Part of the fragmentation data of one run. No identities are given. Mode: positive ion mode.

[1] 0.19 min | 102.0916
60.045(100) | 60.082(16) | 102.089(91)

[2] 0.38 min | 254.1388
96.919(16) | 108.049(12) | 112.897(100) | 114.895(60) | 147.074(13)
156.011(23) | 156.040(79) | 156.054(12) | 171.985(20) | 254.140(61)

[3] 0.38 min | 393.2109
112.895(34) | 114.892(57) | 136.939(12) | 252.857(10) | 260.929(4)
276.904(9) | 292.879(16) | 294.873(100) | 294.927(5) | 310.848(4)

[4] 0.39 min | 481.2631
136.940(100) | 202.969(7) | 218.943(77) | 234.917(23) | 284.972(7)
300.947(77) | 316.921(83) | 382.949(21) | 398.925(15) | 481.257(21)

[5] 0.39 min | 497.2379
136.940(34) | 218.943(25) | 234.917(18) | 300.947(12) | 316.921(38)
332.894(7) | 398.924(13) | 414.900(3) | 497.236(100)

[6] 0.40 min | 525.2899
112.895(25) | 114.892(47) | 136.939(19) | 218.942(18) | 262.927(36)
278.900(100) | 284.972(17) | 292.879(20) | 360.956(30) | 442.908(73)

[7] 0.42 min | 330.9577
136.942(7) | 150.978(10) | 166.951(100) | 207.041(7) | 225.055(9)
249.046(6) | 269.047(14) | 287.055(17) | 299.143(9) | 330.958(62)

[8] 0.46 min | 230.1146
79.057(3) | 121.094(2) | 135.119(6) | 154.067(3) | 177.119(8)
195.138(11) | 195.152(2) | 213.104(7) | 213.155(3) | 230.117(100)

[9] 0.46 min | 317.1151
136.940(100) | 218.943(51) | 234.917(22) | 317.116(76)

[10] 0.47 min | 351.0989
104.994(5) | 112.895(5) | 186.995(10) | 268.835(3) | 268.998(16)
269.109(3) | 291.015(2) | 291.041(2) | 334.177(3) | 351.102(100)

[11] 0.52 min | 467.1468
339.267(5) | 394.092(5) | 406.954(6) | 409.150(2) | 409.173(3)
414.304(31) | 432.309(10) | 450.149(5) | 450.321(15) | 467.149(100)

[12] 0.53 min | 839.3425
425.137(48) | 453.168(100) | 839.341(17)

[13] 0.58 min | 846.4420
119.086(11) | 135.080(3) | 281.139(8) | 295.118(2) | 397.201(2)
415.212(100) | 432.238(51) | 846.443(24)

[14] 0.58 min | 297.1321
105.068(5) | 133.065(100) | 149.022(29) | 150.027(28) | 205.088(4)
206.089(9) | 279.129(10) | 279.223(10) | 279.235(9) | 280.169(17)

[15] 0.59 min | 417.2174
91.054(1) | 119.086(49) | 120.089(33) | 121.093(9) | 135.080(5)
136.084(3) | 137.084(1) | 282.143(2) | 283.147(2) | 417.220(100)

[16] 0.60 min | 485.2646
71.062(30) | 283.171(3) | 284.173(2) | 384.112(1) | 414.329(3)
425.158(2) | 449.358(1) | 467.306(3) | 483.736(1) | 485.266(100)

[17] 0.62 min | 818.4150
119.085(10) | 135.081(3) | 281.137(6) | 387.181(28) | 397.202(2)
404.210(20) | 415.213(100) | 432.237(68) | 818.413(52)

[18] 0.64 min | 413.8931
88.109(4) | 119.086(100) | 133.071(16) | 263.123(13)

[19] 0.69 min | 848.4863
119.086(14) | 120.088(6) | 281.138(6) | 282.142(4) | 415.212(68)
416.216(100) | 417.219(64) | 432.239(38) | 433.243(57) | 434.246(39)

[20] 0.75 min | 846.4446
119.086(10) | 135.080(3) | 281.139(7) | 397.200(2) | 415.212(100)
432.238(41) | 846.444(19)

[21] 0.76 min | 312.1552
112.076(13) | 115.053(6) | 139.113(5) | 141.069(52) | 169.066(68)
197.061(22) | 199.076(26) | 227.070(100) | 277.212(24) | 295.228(28)

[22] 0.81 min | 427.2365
59.063(18) | 223.171(1) | 224.171(1) | 307.263(1) | 363.316(1)
391.332(1) | 409.273(2) | 409.332(3) | 410.307(2) | 427.235(100)

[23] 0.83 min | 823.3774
409.176(20) | 437.194(100) | 453.170(4) | 454.175(2) | 455.172(5)
823.382(70)

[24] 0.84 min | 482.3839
303.232(7) | 369.320(8) | 383.335(10) | 401.341(33) | 411.329(44)
422.228(9) | 429.335(81) | 447.346(87) | 465.361(100) | 482.382(59)

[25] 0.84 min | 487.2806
59.063(10) | 71.063(1) | 88.112(2) | 119.082(1) | 119.090(1)
135.088(1) | 469.316(1) | 470.390(1) | 485.780(3) | 487.281(100)

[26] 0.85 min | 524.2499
223.167(3) | 331.130(9) | 377.098(4) | 387.186(4) | 395.107(13)
433.155(5) | 451.164(100) | 489.367(5) | 507.228(9) | 507.368(5)

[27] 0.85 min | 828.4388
119.086(10) | 247.125(3) | 263.126(17) | 397.203(82) | 413.271(3)
414.229(100) | 415.205(27) | 432.220(4) | 432.239(7) | 828.433(36)

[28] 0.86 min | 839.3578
423.153(4) | 424.159(8) | 425.150(57) | 437.197(2) | 453.169(100)
454.175(12) | 455.170(18) | 803.330(3) | 839.367(51)

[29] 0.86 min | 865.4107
433.180(2) | 434.168(2) | 437.191(22) | 451.152(22) | 451.206(100)
453.170(42) | 865.401(65)

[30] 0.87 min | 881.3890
437.198(2) | 453.166(26) | 466.235(3) | 467.182(100) | 495.215(2)
881.394(39)

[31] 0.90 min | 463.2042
59.063(100) | 121.086(19) | 381.115(47) | 399.323(35) | 403.218(44)
422.179(89) | 427.343(27) | 430.104(18) | 445.329(46) | 445.343(69)

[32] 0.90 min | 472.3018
88.112(100) | 102.130(17) | 277.220(33) | 295.237(19) | 303.156(26)
401.333(28) | 419.333(36) | 419.364(20) | 455.341(25) | 455.361(34)

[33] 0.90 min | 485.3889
71.062(84) | 88.113(100) | 89.115(27) | 291.233(36) | 404.368(32)
432.355(72) | 450.372(58) | 467.383(35) | 468.376(75) | 485.384(39)

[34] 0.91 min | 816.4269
119.085(10) | 133.063(8) | 135.082(5) | 251.129(48) | 385.201(42)
402.226(47) | 415.212(100) | 420.201(9) | 432.238(45) | 816.436(18)

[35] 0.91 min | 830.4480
119.087(11) | 343.136(12) | 397.195(16) | 398.201(18) | 399.197(71)
414.230(19) | 415.213(100) | 416.232(48) | 432.239(34) | 830.440(69)

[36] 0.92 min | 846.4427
119.086(9) | 281.140(7) | 397.209(2) | 415.213(100) | 432.238(34)
846.443(26)

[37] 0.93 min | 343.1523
105.035(13) | 163.074(100) | 175.021(4) | 227.038(3) | 233.065(6)
241.989(3) | 256.160(4) | 302.143(26) | 325.220(8) | 343.157(9)

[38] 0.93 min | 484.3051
88.077(1) | 88.113(30) | 100.113(1) | 389.340(4) | 403.359(10)
413.340(10) | 431.354(18) | 449.365(18) | 467.372(17) | 484.303(100)

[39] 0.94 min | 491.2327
59.062(11) | 431.353(2) | 432.210(2) | 432.236(4) | 437.337(3)
455.345(3) | 456.243(2) | 473.369(11) | 489.660(2) | 491.230(100)

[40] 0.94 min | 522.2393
260.990(3) | 337.026(8) | 393.087(35) | 449.148(100) | 466.179(5)
505.219(14) | 522.245(26)

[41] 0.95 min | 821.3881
407.183(84) | 423.159(5) | 437.194(100) | 453.165(18) | 821.386(62)

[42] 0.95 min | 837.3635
421.199(3) | 423.159(74) | 423.227(3) | 437.196(6) | 438.196(3)
439.212(2) | 453.168(100) | 453.221(2) | 495.207(2) | 837.375(39)

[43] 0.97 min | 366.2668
88.077(3) | 88.113(100) | 279.099(6) | 330.321(4) | 331.253(2)
331.286(3) | 349.202(2) | 349.245(7) | 349.291(3) | 366.267(56)

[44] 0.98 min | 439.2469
111.044(8) | 119.086(100) | 133.063(19) | 261.113(47) | 305.173(8)
375.321(6) | 385.324(4) | 403.326(11) | 421.325(7) | 439.247(87)

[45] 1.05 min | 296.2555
121.027(4) | 149.023(100) | 205.085(19) | 279.161(27) | 296.257(15)

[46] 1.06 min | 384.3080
217.124(18) | 302.143(25) | 313.254(43) | 321.301(17) | 331.254(24)
331.265(100) | 349.258(49) | 349.278(53) | 367.197(23) | 367.290(41)

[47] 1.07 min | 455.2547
59.063(25) | 120.090(1) | 121.101(1) | 301.137(1) | 419.323(1)
437.338(3) | 438.255(1) | 438.334(1) | 438.382(1) | 455.252(100)

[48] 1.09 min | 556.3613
347.292(12) | 371.232(25) | 467.393(14) | 496.182(13) | 497.205(46)
503.406(31) | 521.420(100) | 538.407(19) | 539.425(35) | 556.366(97)

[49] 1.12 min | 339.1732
98.975(14) | 114.963(12) | 128.064(11) | 129.069(15) | 158.994(9)
219.021(13) | 227.048(57) | 256.967(8) | 283.110(100) | 339.175(54)

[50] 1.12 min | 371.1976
59.062(54) | 119.083(8) | 145.104(6) | 157.110(10) | 185.133(18)
203.141(5) | 268.260(9) | 275.276(26) | 289.157(9) | 371.197(100)

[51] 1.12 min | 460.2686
119.086(30) | 135.083(14) | 159.118(11) | 187.112(12) | 415.197(21)
415.219(42) | 419.188(65) | 425.234(28) | 425.335(15) | 460.273(100)

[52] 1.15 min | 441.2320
59.064(5) | 119.086(16) | 283.181(7) | 284.179(6) | 377.340(5)
381.256(7) | 387.331(5) | 405.326(18) | 424.344(17) | 441.234(100)

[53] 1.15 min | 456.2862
59.062(7) | 156.138(11) | 235.205(3) | 251.202(3) | 397.189(3)
403.320(4) | 420.358(2) | 438.347(2) | 439.341(3) | 456.284(100)

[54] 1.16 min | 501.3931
59.063(54) | 119.089(10) | 215.135(4) | 353.238(5) | 415.213(10)
419.194(32) | 456.277(5) | 483.257(12) | 484.260(6) | 501.390(100)

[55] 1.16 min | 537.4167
389.345(13) | 406.291(22) | 484.388(30) | 501.393(38) | 502.395(41)
519.370(11) | 519.411(36) | 520.240(42) | 520.407(20) | 537.417(100)

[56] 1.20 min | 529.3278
59.062(5) | 456.280(1) | 469.165(1) | 476.391(1) | 494.383(3)
494.411(4) | 511.406(1) | 512.402(11) | 516.282(2) | 529.326(100)

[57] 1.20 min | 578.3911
184.073(17) | 451.162(3) | 502.326(3) | 520.340(100) | 578.398(22)

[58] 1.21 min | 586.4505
89.059(1) | 133.086(4) | 177.113(3) | 415.254(13) | 445.218(1)
504.291(1) | 551.395(2) | 569.430(7) | 569.456(2) | 586.454(100)

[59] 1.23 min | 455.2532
59.063(30) | 119.085(8) | 373.355(2) | 377.338(3) | 391.351(2)
391.372(3) | 395.343(3) | 401.347(3) | 419.350(11) | 455.255(100)

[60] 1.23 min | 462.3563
133.062(19) | 221.155(19) | 223.175(16) | 249.112(17) | 251.117(19)
391.298(15) | 409.322(14) | 427.314(26) | 445.333(69) | 462.360(100)

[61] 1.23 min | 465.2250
301.136(1) | 405.168(27) | 405.199(2) | 429.337(3) | 429.346(3)
447.356(2) | 448.173(3) | 448.188(2) | 448.197(3) | 465.228(100)

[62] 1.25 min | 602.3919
104.108(2) | 184.072(10) | 526.329(4) | 544.341(100) | 602.394(18)

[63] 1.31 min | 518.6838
104.105(30) | 119.084(13) | 159.063(18) | 184.074(100) | 381.300(27)
384.262(14) | 415.213(38) | 459.259(87) | 500.326(21) | 501.407(16)

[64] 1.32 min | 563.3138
104.110(8) | 125.003(3) | 133.073(2) | 240.091(5) | 479.177(7)
503.294(3) | 527.407(3) | 563.321(100)

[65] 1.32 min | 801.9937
104.107(7) | 483.244(33) | 520.332(10) | 520.352(2) | 542.323(100)
542.360(9) | 544.352(6) | 801.983(44)

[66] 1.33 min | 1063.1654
483.240(3) | 484.248(2) | 520.346(11) | 542.324(10) | 543.318(6)
543.340(3) | 544.334(12) | 1039.666(3) | 1061.645(4) | 1063.155(100)

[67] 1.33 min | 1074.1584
483.243(9) | 520.354(11) | 542.315(25) | 542.338(10) | 543.330(13)
566.321(25) | 1061.652(41) | 1062.637(8) | 1062.676(28) | 1074.150(100)

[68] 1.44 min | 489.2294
59.063(100) | 105.072(18) | 119.085(21) | 209.115(14) | 398.195(10)
416.219(42) | 431.171(14) | 436.380(11) | 472.262(37) | 472.283(14)

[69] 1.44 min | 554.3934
184.073(34) | 478.334(3) | 496.341(100) | 554.392(21)

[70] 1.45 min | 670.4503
184.074(28) | 478.330(6) | 496.342(93) | 544.337(4) | 610.224(2)
670.446(100)

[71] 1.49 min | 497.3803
86.098(3) | 104.108(6) | 125.000(5) | 184.073(100) | 185.076(34)
314.276(3) | 479.333(23) | 495.764(2)

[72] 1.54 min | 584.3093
104.108(4) | 184.073(4) | 421.235(9) | 479.334(4) | 496.343(21)
497.349(52) | 524.325(3) | 525.242(12) | 549.454(3) | 584.315(100)

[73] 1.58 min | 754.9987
104.108(5) | 184.074(8) | 459.253(18) | 478.327(7) | 496.339(78)
518.321(100) | 754.994(96)

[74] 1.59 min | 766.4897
104.107(3) | 459.250(25) | 460.244(12) | 518.324(100) | 519.321(38)
520.324(3) | 766.487(43)

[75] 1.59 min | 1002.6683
184.075(1) | 478.332(1) | 496.340(6) | 510.354(1) | 518.319(4)
534.299(3) | 991.671(28) | 992.691(1) | 999.452(1) | 1002.658(100)

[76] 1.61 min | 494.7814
104.110(19) | 184.074(74) | 441.344(27) | 459.364(39) | 477.215(17)
477.364(46) | 478.311(53) | 478.339(100) | 479.337(17) | 494.783(81)

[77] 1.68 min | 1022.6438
518.324(100) | 519.333(82) | 534.272(34) | 534.296(97) | 534.320(52)
535.295(35) | 544.341(35) | 1013.656(57) | 1014.653(51) | 1015.643(36)

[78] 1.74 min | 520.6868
104.107(26) | 184.073(81) | 460.260(19) | 461.255(100) | 496.338(18)
502.332(23) | 502.401(9) | 503.250(8) | 504.358(7) | 518.318(16)

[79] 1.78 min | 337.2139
59.064(100) | 89.059(9) | 133.091(6) | 151.095(41) | 152.098(22)
216.951(4) | 279.087(3) | 319.270(4) | 320.286(19) | 337.216(63)

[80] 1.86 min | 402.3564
85.101(3) | 219.168(5) | 283.261(70) | 283.303(3) | 286.987(3)
342.185(3) | 342.205(4) | 343.203(27) | 385.324(3) | 402.359(100)

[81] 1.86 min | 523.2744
86.097(3) | 104.107(21) | 105.111(5) | 124.999(4) | 184.074(100)
185.077(28) | 340.294(4) | 505.348(62) | 521.691(5) | 523.267(6)

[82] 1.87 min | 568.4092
184.073(12) | 492.345(6) | 510.356(100) | 568.411(18)

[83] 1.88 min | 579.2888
59.064(4) | 301.139(100) | 355.216(8) | 579.292(54)

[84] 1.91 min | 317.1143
55.057(2) | 69.073(1) | 161.131(2) | 245.226(3) | 256.269(3)
257.264(6) | 263.248(1) | 281.257(2) | 299.268(4) | 317.118(100)

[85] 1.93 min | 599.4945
59.063(7) | 104.110(2) | 184.075(3) | 219.166(2) | 319.196(100)
364.189(3) | 510.359(4) | 512.374(7) | 526.294(4) | 599.492(47)

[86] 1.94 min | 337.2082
59.064(100) | 89.062(8) | 151.094(15) | 152.100(13) | 170.984(9)
225.045(6) | 279.092(8) | 302.293(7) | 319.194(52) | 320.303(10)

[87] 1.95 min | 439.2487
119.082(4) | 135.080(7) | 207.102(5) | 263.139(9) | 267.290(11)
319.196(100) | 320.193(12) | 379.216(38) | 421.294(19) | 439.247(90)

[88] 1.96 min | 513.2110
104.106(4) | 184.073(16) | 185.075(8) | 186.077(13) | 187.081(4)
457.153(100) | 494.349(6) | 495.349(10) | 495.372(8) | 513.215(60)

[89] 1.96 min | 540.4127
104.112(2) | 279.220(2) | 469.403(8) | 482.362(100) | 487.412(9)
505.431(26) | 523.437(12)

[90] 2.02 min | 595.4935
184.073(48) | 317.117(37) | 405.370(28) | 510.353(37) | 559.468(31)
560.469(51) | 560.516(17) | 577.480(92) | 577.506(17) | 595.485(100)

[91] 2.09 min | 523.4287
59.061(6) | 104.109(11) | 184.073(54) | 185.080(21) | 450.166(20)
467.176(9) | 505.335(20) | 505.356(16) | 505.424(29) | 523.432(100)

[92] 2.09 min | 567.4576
59.063(100) | 319.196(77) | 391.380(14) | 509.368(32) | 526.244(49)
532.432(16) | 532.452(49)

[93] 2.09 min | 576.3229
88.114(11) | 119.086(6) | 133.063(2) | 263.130(3) | 397.203(4)
411.183(2) | 433.156(1) | 531.272(27) | 574.494(1) | 576.328(100)

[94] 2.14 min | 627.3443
97.077(36) | 139.121(3) | 592.467(4) | 627.342(100)

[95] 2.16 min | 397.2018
117.075(4) | 119.086(53) | 129.060(3) | 133.068(3) | 135.080(7)
199.108(4) | 263.131(24) | 295.197(7) | 296.214(5) | 397.200(100)

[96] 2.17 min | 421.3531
133.081(34) | 239.153(100) | 361.220(56)

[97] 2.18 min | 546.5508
86.096(2) | 146.982(20) | 341.303(39) | 487.279(100)

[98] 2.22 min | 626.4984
295.219(31) | 463.343(20) | 544.326(21) | 545.459(27) | 573.480(36)
591.452(33) | 591.480(31) | 609.229(100) | 609.260(41) | 609.495(28)

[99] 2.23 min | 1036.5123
119.084(5) | 307.122(5) | 397.214(6) | 506.371(7) | 531.275(100)
546.347(9) | 547.266(9) | 547.346(8) | 548.296(50) | 1036.516(78)

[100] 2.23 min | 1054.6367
184.072(6) | 524.369(100) | 1054.644(38)

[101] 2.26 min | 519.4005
314.280(3) | 382.296(3) | 405.306(4) | 459.227(4) | 460.250(17)
460.299(5) | 475.368(4) | 501.384(3) | 501.412(5) | 519.402(100)

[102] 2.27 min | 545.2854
104.105(4) | 146.985(8) | 485.297(5) | 486.263(100) | 487.292(34)
527.410(5) | 545.283(85)

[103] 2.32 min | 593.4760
277.209(3) | 279.234(7) | 319.257(3) | 557.463(11) | 558.464(21)
575.430(6) | 575.467(25) | 576.472(9) | 576.505(7) | 593.478(100)

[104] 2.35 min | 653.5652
59.062(25) | 184.071(10) | 506.345(4) | 524.375(100) | 525.373(25)
546.351(7) | 636.284(4) | 636.307(7) | 636.319(5) | 651.450(7)

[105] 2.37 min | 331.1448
91.054(8) | 98.987(8) | 149.026(11) | 205.094(7) | 220.125(53)
225.069(10) | 235.147(74) | 239.239(10) | 314.151(19) | 331.145(100)

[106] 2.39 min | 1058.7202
184.068(1) | 524.370(6) | 526.383(3) | 538.382(1) | 546.360(5)
797.045(2) | 1047.743(23) | 1048.743(2) | 1055.320(1) | 1058.721(100)

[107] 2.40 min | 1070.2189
487.283(30) | 488.282(2) | 546.353(100) | 547.356(28) | 1066.357(4)
1070.222(75)

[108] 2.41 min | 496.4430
89.060(11) | 133.086(17) | 177.111(11) | 184.072(8) | 195.122(2)
239.149(3) | 283.176(100) | 478.332(3) | 479.395(31)

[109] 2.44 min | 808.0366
487.279(18) | 546.355(100) | 547.358(4) | 808.045(33)

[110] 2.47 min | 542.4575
133.085(2) | 328.206(13) | 329.206(10) | 471.415(4) | 483.254(6)
489.437(6) | 507.437(3) | 525.423(5) | 525.451(4) | 542.455(100)

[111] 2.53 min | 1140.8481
487.274(5) | 487.291(3) | 504.306(13) | 546.351(100) | 547.349(2)
1140.845(76)

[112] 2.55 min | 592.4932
279.235(15) | 389.345(24) | 403.357(17) | 461.367(20) | 539.451(19)
557.456(77) | 557.492(12) | 574.456(10) | 575.348(11) | 575.471(100)

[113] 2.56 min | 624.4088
59.062(12) | 589.460(25) | 589.483(100)

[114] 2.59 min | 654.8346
337.024(5) | 393.087(5) | 469.114(3) | 525.183(15) | 581.244(54)
582.245(5) | 637.307(100) | 638.311(17)

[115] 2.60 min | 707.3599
71.061(14) | 327.226(5) | 637.316(3) | 707.359(100)

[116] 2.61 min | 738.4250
101.110(3) | 102.091(7) | 102.127(50) | 525.193(10) | 581.251(27)
637.308(100)

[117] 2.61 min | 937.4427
301.143(30) | 638.310(2) | 659.291(90) | 937.441(100)

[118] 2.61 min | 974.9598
581.245(12) | 637.305(98) | 638.312(10) | 639.319(5) | 640.321(3)
654.332(19) | 659.284(69) | 660.291(3) | 966.457(4) | 974.959(100)

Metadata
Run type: pooled QC
Title: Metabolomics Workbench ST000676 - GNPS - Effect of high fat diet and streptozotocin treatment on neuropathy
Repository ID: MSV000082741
